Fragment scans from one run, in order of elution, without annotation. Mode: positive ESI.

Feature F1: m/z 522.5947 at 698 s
522.5948 100
193.0810 12
364.2469 11
285.0993 11
279.1593 10
162.9884 10
153.1174 9
256.0945 9
492.4725 9
361.1731 9
508.2776 9
125.0159 9
177.1060 9
137.0885 9
282.1465 9
196.0341 8
294.1453 8
107.9520 8
229.9275 8
189.0964 8
463.1824 8
132.9765 8

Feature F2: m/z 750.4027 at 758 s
709.3796 100
710.3824 47
711.3798 35
216.9138 18
510.5554 17
208.8742 15
712.3922 15
198.8526 14
226.9620 12
375.0400 12
430.6942 12
266.8777 12
610.3860 12
190.0215 11
215.1494 11
486.8885 11
272.7859 11
123.0322 11
370.7293 11
631.1171 11
401.1051 11
477.2626 10

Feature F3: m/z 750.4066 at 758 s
709.3788 100
710.3853 62
711.3770 56
254.8181 22
712.3885 20
256.8078 14
428.6953 14
430.6909 13
443.2010 13
374.7282 11
240.9688 11
217.0663 10
158.9478 10
203.1023 10
373.2557 9
546.5176 9
339.1324 9
234.0148 9
252.9073 9
126.0606 9
145.0425 9
260.9367 9

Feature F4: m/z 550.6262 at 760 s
550.6257 100
80.9312 24
140.8969 20
233.0213 19
162.9883 18
376.2069 17
509.5388 16
485.7174 15
165.9174 13
190.0131 13
205.0361 13
138.9012 13
121.0882 12
123.0330 12
212.0260 12
190.9926 12
298.3328 12
547.3492 12
187.0760 11
284.2910 11
463.9866 11
475.0303 11

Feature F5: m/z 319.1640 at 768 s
319.1619 100
236.0997 21
237.1047 20
238.1073 15
113.0362 14
265.1281 13
107.0488 13
176.0309 13
212.0997 13
213.1082 13
237.1363 13
249.1030 13
135.0732 12
136.0894 12
301.1071 12
184.8803 11
296.0543 11
168.0396 10
180.0175 10
198.9928 10
261.1113 10
129.0604 9

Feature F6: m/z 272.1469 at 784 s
230.1341 100
148.0772 51
172.0781 39
107.0484 21
228.1194 16
80.9352 15
151.0605 15
100.1020 14
149.0751 14
231.1351 13
106.9875 13
120.0710 13
124.0796 13
150.0628 13
134.0723 13
93.0461 12
171.0915 12
81.0354 12
270.1688 12
159.0858 12
163.1052 12
94.0537 12

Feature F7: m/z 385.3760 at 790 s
324.3243 100
325.3228 29
95.0704 13
233.1393 11
81.0549 9
361.0702 9
302.1489 9
145.0924 8
326.3260 8
89.0452 8
107.0736 7
246.0744 7
178.0725 7
365.8111 7
371.0193 7
324.3781 7
307.1556 7
327.7126 6
237.1081 5
366.9107 4
343.1594 3

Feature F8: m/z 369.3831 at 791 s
324.3233 100
124.0770 30
148.0773 30
178.0915 21
313.1744 20
172.0784 18
213.1102 18
260.2372 18
189.0991 18
189.1182 18
325.3271 18
190.1201 16
269.1895 16
216.9259 15
127.0984 15
230.1506 15
216.1214 15
308.0907 15
282.1732 14
80.9317 14
269.1666 14
200.1019 14

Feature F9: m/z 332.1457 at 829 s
149.0505 100
105.0226 51
150.0531 19
125.0158 13
77.0217 13
154.9406 12
305.3714 12
190.9514 12
114.9379 10
160.0122 10
141.0645 10
295.1857 9
110.8569 9
196.8307 9
231.8696 9
106.0251 8
169.8999 8
221.0086 6
148.8960 5
264.2125 5

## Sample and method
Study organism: Porites
Instrument: maXis
Method: maXis QTOF
Project: Coral Interface Metabolomics
Keywords: Coral
Repository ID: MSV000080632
